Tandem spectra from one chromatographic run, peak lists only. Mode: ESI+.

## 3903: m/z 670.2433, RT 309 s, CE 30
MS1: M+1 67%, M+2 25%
[60.0814 1.00]
[213.2429 0.20]
[213.2299 0.19]
[59.0610 0.17]
[60.0563 0.16]
[614.6854 0.08]
[589.7703 0.07]
[594.0359 0.07]
[225.8954 0.06]
[371.9474 0.06]
[221.8675 0.06]
[68.0106 0.06]
[159.2039 0.06]

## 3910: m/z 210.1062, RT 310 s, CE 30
[168.0762 1.00]
[136.0725 0.17]
[106.0826 0.16]
[80.0211 0.15]
[114.1281 0.14]

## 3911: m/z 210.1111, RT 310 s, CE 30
[168.0764 1.00]
[210.1111 0.27]
[134.9408 0.20]
[101.8858 0.19]
[156.8483 0.18]
[206.8558 0.17]

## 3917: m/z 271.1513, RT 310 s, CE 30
[271.1506 1.00]
[229.0005 0.46]
[215.7704 0.23]
[223.2530 0.23]
[246.7796 0.23]
[55.0180 0.22]
[206.0123 0.22]
[121.9641 0.21]
[65.0249 0.21]
[62.9578 0.20]
[95.0366 0.19]
[246.7404 0.18]

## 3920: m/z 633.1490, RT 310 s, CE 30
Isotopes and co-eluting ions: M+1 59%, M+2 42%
[633.1484 1.00]
[211.0450 0.22]
[211.0323 0.19]
[73.0472 0.13]
[229.9938 0.04]
[603.8296 0.04]
[75.0441 0.04]
[504.6956 0.04]
[451.1445 0.04]
[192.7926 0.03]
[88.0238 0.03]
[232.7629 0.03]

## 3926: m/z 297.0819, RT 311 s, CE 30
[283.0298 1.00]
[281.0506 0.98]
[100.0759 0.44]
[292.0964 0.24]
[52.9232 0.22]
[66.0406 0.22]
[56.9261 0.22]
[63.0510 0.22]
[96.0817 0.21]
[267.7594 0.21]
[104.8902 0.21]
[218.9422 0.21]
[73.0473 0.20]
[128.9045 0.20]

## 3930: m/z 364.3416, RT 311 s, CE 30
[89.0601 1.00]
[151.0962 0.59]
[290.2377 0.46]
[196.0014 0.39]
[353.9430 0.36]
[232.1490 0.34]

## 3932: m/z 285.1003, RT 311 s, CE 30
[268.9780 1.00]
[97.0763 0.23]
[189.1019 0.15]
[225.0423 0.14]
[243.0834 0.12]
[270.9572 0.11]
[272.2020 0.08]
[75.1033 0.08]
[119.8985 0.07]

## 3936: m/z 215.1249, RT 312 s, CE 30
[215.1252 1.00]
[108.2184 0.15]
[73.7172 0.13]
[99.0421 0.13]
[55.8000 0.12]
[50.7346 0.12]
[158.0606 0.12]
[62.1688 0.11]
[64.5521 0.11]
[57.3502 0.11]
[61.2111 0.11]
[165.5017 0.11]

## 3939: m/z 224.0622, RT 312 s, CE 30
[212.2135 1.00]
[224.0631 0.19]
[132.9285 0.13]
[145.1766 0.11]
[146.8466 0.11]
[92.8954 0.11]

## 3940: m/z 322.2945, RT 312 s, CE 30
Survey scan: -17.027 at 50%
[299.0611 1.00]
[281.0500 0.16]
[89.0600 0.05]
[283.0299 0.05]
[133.0856 0.04]
[71.0862 0.04]
[151.0963 0.03]
[252.0347 0.03]
[288.6942 0.03]
[181.0567 0.02]
[113.9137 0.02]
[72.0259 0.02]

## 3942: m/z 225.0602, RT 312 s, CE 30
[201.8983 1.00]
[214.1809 0.82]
[178.8823 0.43]
[100.1124 0.23]
[142.8615 0.21]
[98.0397 0.18]
[66.9158 0.17]
[177.2106 0.16]
[81.1000 0.15]

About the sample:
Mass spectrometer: Thermo Q Exactive HF-X Orbitrap
Run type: pooled QC
Method: reversed phase C30, polarity switching
Run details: sample source: Plasma VLDL Fraction; sec fraction: QC Pool; chromatography: Reversed phase; Thermo Accucore C30 (150 x 2.1 mm, 2.6 µm)
Study: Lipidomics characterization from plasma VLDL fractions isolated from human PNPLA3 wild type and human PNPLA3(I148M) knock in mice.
